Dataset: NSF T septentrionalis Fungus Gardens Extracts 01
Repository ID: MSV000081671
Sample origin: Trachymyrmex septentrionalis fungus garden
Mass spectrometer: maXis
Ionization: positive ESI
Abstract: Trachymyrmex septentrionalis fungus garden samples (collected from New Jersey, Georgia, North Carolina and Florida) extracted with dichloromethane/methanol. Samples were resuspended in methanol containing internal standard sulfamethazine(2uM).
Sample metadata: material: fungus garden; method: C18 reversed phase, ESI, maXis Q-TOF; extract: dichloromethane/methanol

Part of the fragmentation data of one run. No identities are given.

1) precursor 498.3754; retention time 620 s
[207.1173 100, 208.1186 13, 241.1057 12]

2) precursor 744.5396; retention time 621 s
[205.0909 5, 207.1017 4, 251.0999 13, 253.1063 4, 308.1500 15, 309.1528 5, 310.1498 7, 572.3927 6, 573.3936 4, 632.4143 7, 633.4283 5, 666.5329 5, 684.5124 16, 685.5225 11, 686.5469 4, 688.5136 5, 742.5235 22, 744.5355 100]

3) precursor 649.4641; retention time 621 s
[195.0705 2, 213.0762 23, 214.0779 3, 219.9608 2, 365.1917 2, 378.2958 3, 423.2031 5, 424.2000 3, 477.3206 7, 535.3218 19, 536.3289 7, 537.3417 7, 538.3442 6, 589.4400 23, 590.4493 8, 647.4490 49, 649.4643 100]

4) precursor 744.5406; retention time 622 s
[216.1399 3, 251.0911 5, 252.0974 3, 253.1062 3, 269.0994 2, 290.1381 2, 308.1492 7, 309.1548 6, 520.2842 2, 572.3923 4, 632.4158 4, 633.4125 2, 666.5321 2, 684.5182 16, 685.5218 4, 686.5312 4, 742.5227 11, 744.5402 100]

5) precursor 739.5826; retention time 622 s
[216.1383 5, 244.1347 9, 262.1432 11, 272.1229 6, 280.1548 8, 288.1213 4, 290.1385 20, 306.1320 13, 307.1388 5, 308.1480 100, 309.1512 14]

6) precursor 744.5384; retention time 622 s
[244.1343 2, 251.0904 4, 253.1110 2, 262.1438 2, 290.1416 3, 306.1335 2, 308.1487 9, 309.1542 7, 326.1508 2, 572.3961 3, 632.4149 6, 633.4167 3, 666.5389 1, 682.5083 3, 684.5172 16, 685.5162 7, 742.5283 12, 744.5379 100]

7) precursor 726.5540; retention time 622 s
[208.1334 29, 210.0747 18, 250.1445 100, 251.1479 10, 266.1357 11, 294.1336 50, 295.1358 8, 308.1492 18, 312.1529 8, 382.2242 37, 424.2721 20, 480.3297 11, 536.3975 13, 554.4056 20, 560.2646 21, 561.2679 10, 666.5298 33, 667.5336 10]

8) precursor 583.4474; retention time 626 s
[191.0115 100, 192.0215 8, 210.0137 6, 234.9548 6, 246.1175 5, 247.0730 85, 248.0761 15, 265.0768 11, 284.2081 5, 297.2170 7, 309.3182 5, 320.0590 6, 371.2437 6, 417.3706 7, 423.1941 6, 533.1937 6, 580.4438 6, 581.5007 6]

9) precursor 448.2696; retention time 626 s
[167.9948 100, 168.0336 23, 176.1119 16, 177.1680 19, 181.0851 13, 187.1236 14, 203.1818 14, 224.0222 21, 243.8891 11, 261.2480 13, 264.2374 13, 311.2905 45, 325.2447 13, 365.2540 14, 386.2835 12, 396.2744 13, 401.1923 11, 448.2674 87]

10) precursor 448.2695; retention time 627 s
[167.9958 94, 168.9977 8, 169.9864 7, 170.0027 9, 177.0740 10, 207.1246 7, 207.2035 11, 218.1982 7, 233.1545 9, 253.1956 8, 262.0806 7, 311.2896 10, 366.3833 8, 389.3362 9, 406.2230 7, 445.2502 8, 446.3361 7, 448.2721 100]

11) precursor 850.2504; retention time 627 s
[223.0630 15, 225.0434 10, 281.0506 10, 285.0095 13, 299.0607 33, 300.0652 6, 341.0182 14, 355.0699 100, 356.0715 29, 357.0663 20, 359.0286 32, 360.0287 11, 361.0274 6, 371.1010 21, 372.1025 8, 373.0830 12, 429.0889 23, 430.0896 8]

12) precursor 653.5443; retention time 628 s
[190.1211 8, 192.1377 22, 193.1408 11, 216.1019 9, 218.1167 8, 220.0965 27, 225.0718 6, 234.1138 5, 236.1315 5, 262.1068 65, 263.1080 10, 264.1230 100, 265.1266 12, 280.1182 18, 282.1354 16, 432.2350 7, 544.3680 13, 650.4734 4]

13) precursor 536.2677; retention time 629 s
[225.1305 10, 261.2208 5, 281.3016 5, 282.2799 7, 295.2089 100, 296.2126 20, 297.2060 5, 313.2218 6, 369.2815 14]

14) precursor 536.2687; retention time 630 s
[197.1357 6, 282.2804 8, 295.2094 100, 296.2102 18, 297.2080 4, 313.2190 6, 369.2830 15]

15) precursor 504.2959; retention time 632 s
[167.9962 100, 168.0469 5, 168.9996 11, 169.9911 25, 189.0917 5, 192.1378 5, 205.1902 5, 219.2256 6, 243.2092 6, 245.2248 24, 249.1272 6, 263.2342 21, 284.3012 5, 426.8009 8, 459.3303 6, 474.2876 6, 488.4331 5, 501.3504 8]

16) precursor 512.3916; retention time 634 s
[169.9916 17, 175.0139 16, 181.1250 15, 204.1912 22, 207.1230 39, 208.1203 39, 209.0860 15, 253.2604 18, 254.2466 100, 254.2800 24, 255.2477 44, 281.2990 29, 282.2855 63, 283.2915 17, 321.2653 15, 324.2699 23, 386.4012 17, 510.4252 17]

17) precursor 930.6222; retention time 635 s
[299.2554 12, 300.2573 11, 333.1703 3, 341.3030 5, 343.3171 2, 347.2699 3, 517.2265 2, 565.5029 2, 566.5429 2, 567.5233 5, 604.4749 2, 645.3429 3, 687.3784 4, 688.3771 3, 689.3978 2, 711.3657 2, 869.6349 3, 930.6179 100]

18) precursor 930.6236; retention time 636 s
[233.1724 2, 265.2087 2, 293.2046 3, 297.2238 3, 299.2569 7, 300.2686 4, 341.3390 3, 342.3128 4, 437.1907 3, 567.5318 3, 568.5262 5, 645.3428 7, 647.3534 2, 687.4027 4, 688.4019 3, 720.9818 2, 869.6276 3, 930.6223 100]

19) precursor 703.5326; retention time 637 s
[177.0857 70, 178.0974 31, 193.1213 73, 194.1211 22, 233.1678 17, 242.1110 19, 265.1782 100, 299.0609 21, 301.0653 27, 337.2341 88, 353.2694 35, 355.0759 17, 425.3171 58, 497.3792 35, 548.4044 26, 550.4055 48, 579.3572 19, 594.4046 26]

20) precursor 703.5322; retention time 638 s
[177.0864 46, 178.0908 20, 193.1253 32, 228.0681 19, 265.1756 100, 281.2109 22, 337.2357 84, 341.0141 18, 353.2727 19, 356.0682 15, 425.3267 49, 497.3891 30, 534.3773 13, 550.3927 19, 594.3983 35, 603.5322 15, 684.4189 16, 700.5317 19]

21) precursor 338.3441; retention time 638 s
[186.1861 9, 200.1279 11, 211.1133 8, 224.1275 13, 237.2136 11, 244.8795 8, 256.2179 13, 256.2644 100]

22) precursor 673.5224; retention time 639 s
[167.9915 8, 177.0886 100, 178.0918 7, 193.1194 48, 194.1197 5, 265.1753 41, 266.1778 7, 337.2348 97, 338.2374 23, 353.2723 8, 425.3186 10, 426.3261 5, 497.3807 26, 498.3915 7, 655.3871 6, 670.5074 9, 671.5174 6, 673.5283 7]

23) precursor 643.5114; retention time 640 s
[177.0891 100, 178.0910 14, 193.1201 64, 194.1237 11, 209.1501 12, 249.1519 4, 265.1785 13, 337.2347 87, 338.2382 22, 353.2629 11, 497.3807 45, 498.3825 14]

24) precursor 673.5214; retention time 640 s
[177.0897 100, 178.0933 18, 193.1171 70, 209.1514 9, 249.0767 11, 257.2326 13, 265.1820 54, 276.2285 10, 337.2346 97, 338.2415 23, 348.2559 9, 378.1483 10, 409.3018 10, 425.3243 20, 497.3713 32, 543.2534 11, 577.3491 10, 578.3485 10]

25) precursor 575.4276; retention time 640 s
[190.1646 14, 217.1576 16, 218.1690 12, 221.1322 12, 253.1803 14, 294.2191 15, 374.2335 13, 376.3247 15, 388.3964 11, 412.3992 12, 421.1899 15, 446.2882 25, 462.2780 12, 463.3025 82, 464.3065 21, 465.3129 13, 573.5039 15, 575.4316 100]

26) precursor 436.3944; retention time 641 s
[196.1389 3, 206.1013 3, 238.1637 5, 284.2907 2, 313.2570 3, 324.2702 4, 336.2616 4, 337.2765 5, 378.2188 4, 434.2532 12, 434.3761 2, 436.3934 100]

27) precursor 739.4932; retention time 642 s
[222.1439 8, 235.1332 17, 280.2659 9, 293.2043 8, 309.1208 16, 334.2507 7, 340.1772 6, 373.2753 7, 511.2560 7, 511.3214 8, 512.2753 8, 551.5057 12, 578.9622 7, 600.2606 10, 677.4726 14, 677.5206 7, 737.4431 7, 739.4890 100]

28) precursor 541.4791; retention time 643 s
[175.0153 13, 198.1412 12, 205.1597 11, 255.0588 11, 257.2823 13, 262.2184 16, 280.2303 10, 295.2024 10, 307.2032 13, 375.2337 9, 382.2187 10, 474.4717 13, 510.4216 10, 514.4231 13, 526.5337 10, 539.3330 16, 539.4793 10, 541.4744 100]

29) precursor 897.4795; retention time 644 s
[205.1201 6, 219.1804 7, 349.1393 6, 415.1760 12, 471.2396 12, 563.2315 100, 564.2264 43, 565.2397 7, 613.9631 6, 619.2898 53, 620.2939 15, 621.2987 8, 622.3015 7, 675.3550 27, 676.3538 15, 711.2718 6, 731.4407 9, 823.4396 9]

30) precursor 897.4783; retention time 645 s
[267.1355 11, 415.1753 18, 416.1830 17, 471.2378 19, 472.2366 17, 563.2255 100, 564.2287 44, 565.2441 30, 619.2911 93, 619.5205 11, 620.2905 20, 621.2979 16, 675.3408 63, 675.3851 28, 676.3629 34, 677.3655 17, 711.2836 26, 767.3564 15]
